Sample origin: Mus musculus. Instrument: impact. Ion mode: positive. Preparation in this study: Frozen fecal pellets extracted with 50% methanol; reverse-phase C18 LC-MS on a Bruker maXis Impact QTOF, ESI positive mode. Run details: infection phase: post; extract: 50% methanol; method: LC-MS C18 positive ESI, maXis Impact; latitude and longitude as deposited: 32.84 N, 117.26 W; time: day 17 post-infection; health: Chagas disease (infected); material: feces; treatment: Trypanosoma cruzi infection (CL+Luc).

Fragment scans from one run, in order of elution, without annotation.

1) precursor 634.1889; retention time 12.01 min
STRONG (above 20% of base peak) at m/z 158.967 163.004 226.955 431.287 496.831 525.342 631.408.

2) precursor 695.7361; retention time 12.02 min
STRONG (above 20% of base peak) at m/z 692.464 692.716 692.966 693.218 693.468.
WEAK (below 20%) at m/z 681.463 681.705 681.960 682.205 693.720 693.967.

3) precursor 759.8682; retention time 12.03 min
STRONG (above 20% of base peak) at m/z 759.858.
WEAK (below 20%) at m/z 157.110 226.954 402.263 409.264 431.272 433.282 438.289 460.299 467.308 489.322 496.335 518.349 554.377 737.503 740.501 743.254 744.843.

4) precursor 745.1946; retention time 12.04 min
STRONG (above 20% of base peak) at m/z 438.292 438.792 525.351 725.499 725.833 726.172 726.501 743.006 743.256 743.507.
WEAK (below 20%) at m/z 117.095 409.271 447.294 467.312 496.333 505.336 621.422 737.502.

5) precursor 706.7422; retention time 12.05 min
STRONG (above 20% of base peak) at m/z 703.472 703.719 703.971 704.224 704.475 706.734.
WEAK (below 20%) at m/z 670.702 692.465 692.716 692.962 693.210 702.978 703.227 704.729 704.970.

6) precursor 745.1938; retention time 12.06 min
STRONG (above 20% of base peak) at m/z 380.249 409.267 438.289 467.312 467.821 496.331 496.833 525.354 554.375 612.422 679.463 725.497 725.831 726.162 726.503 743.009 743.262 743.502.

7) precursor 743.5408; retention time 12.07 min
STRONG (above 20% of base peak) at m/z 409.267 438.291 447.291 467.311 496.331 725.504 725.834 739.993 740.183 740.247 740.498 740.747 740.846 741.001.
WEAK (below 20%) at m/z 380.248 525.358 621.419 737.503.

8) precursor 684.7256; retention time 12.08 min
STRONG (above 20% of base peak) at m/z 681.457 681.709 681.959 682.210 682.461.
WEAK (below 20%) at m/z 670.456 670.702 670.954 682.712 684.718.

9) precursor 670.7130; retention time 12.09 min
STRONG (above 20% of base peak) at m/z 158.969 163.003 170.032 216.925 410.255 417.265 417.764 446.288 460.300 461.290 569.382 598.883 666.707 666.870 666.948 667.201 667.455 667.708.

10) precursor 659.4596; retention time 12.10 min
STRONG (above 20% of base peak) at m/z 655.940 656.191 656.440 656.693 656.950.
WEAK (below 20%) at m/z 90.981 216.924 415.941 424.277 438.287 467.314 525.852 612.901 644.925 645.178 645.447 657.201 657.458.

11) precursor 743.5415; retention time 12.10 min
STRONG (above 20% of base peak) at m/z 438.289 467.314 496.333 725.499 725.837 739.999 740.247 740.495 740.749 740.993.
WEAK (below 20%) at m/z 117.095 409.269 447.294 525.351 554.374 679.458 737.501 740.131.

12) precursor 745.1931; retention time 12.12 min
STRONG (above 20% of base peak) at m/z 380.250 409.269 438.290 447.292 467.309 496.329 496.832 505.334 525.351 621.421 679.464 725.500 725.829 729.242 737.505 743.006 743.255 743.503.

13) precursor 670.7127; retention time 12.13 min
STRONG (above 20% of base peak) at m/z 81.075 158.968 216.926 226.953 410.760 432.278 438.283 461.294 482.322 621.417 659.198 659.692 666.954 667.199 667.447 667.691 667.782 669.132.

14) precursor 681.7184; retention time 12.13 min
STRONG (above 20% of base peak) at m/z 175.134 216.925 226.954 402.253 409.272 467.313 491.317 494.323 496.334 526.347 533.348 666.206 666.459 666.715 670.454 670.703 670.972 679.459.

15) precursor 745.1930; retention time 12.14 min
STRONG (above 20% of base peak) at m/z 380.248 389.253 409.269 438.288 447.294 467.312 496.333 496.835 505.333 525.350 525.853 679.463 725.832 729.489 737.507 743.007 743.252 743.503.

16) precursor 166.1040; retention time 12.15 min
STRONG (above 20% of base peak) at m/z 124.091.
WEAK (below 20%) at m/z 83.066 107.068 122.089 123.095 125.075 125.093 147.095 148.088 164.125 166.100.

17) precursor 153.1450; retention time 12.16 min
STRONG (above 20% of base peak) at m/z 153.142.
WEAK (below 20%) at m/z 96.086 98.088 109.083 110.089 111.073 111.095 123.096 124.090 125.111 136.103 151.126.

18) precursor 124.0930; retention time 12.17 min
STRONG (above 20% of base peak) at m/z 83.065 121.092 122.100 124.091.
WEAK (below 20%) at m/z 66.039 77.043 79.059 84.064 94.069 95.055 105.049 106.069 107.066 108.073 109.079 120.086.

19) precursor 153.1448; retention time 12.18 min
STRONG (above 20% of base peak) at m/z 153.143.
WEAK (below 20%) at m/z 83.066 94.072 95.064 96.085 108.083 109.080 110.090 111.095 123.083 124.090 125.110 136.102 137.099 138.117 151.125.

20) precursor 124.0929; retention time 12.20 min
STRONG (above 20% of base peak) at m/z 83.065 122.100 124.090.
WEAK (below 20%) at m/z 62.935 79.060 106.070 107.069 108.072 120.084 121.092.

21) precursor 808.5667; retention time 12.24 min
STRONG (above 20% of base peak) at m/z 157.128 206.146 216.927 226.953 243.952 389.240 446.778 475.821 504.323 563.372 753.496 759.523 760.186 795.552.

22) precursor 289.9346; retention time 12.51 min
STRONG (above 20% of base peak) at m/z 190.875 208.885 226.897.
WEAK (below 20%) at m/z 84.959 162.880 172.867 174.905 179.883 180.890 191.875 192.912 197.893 200.871 219.876 227.897 254.892 282.883.
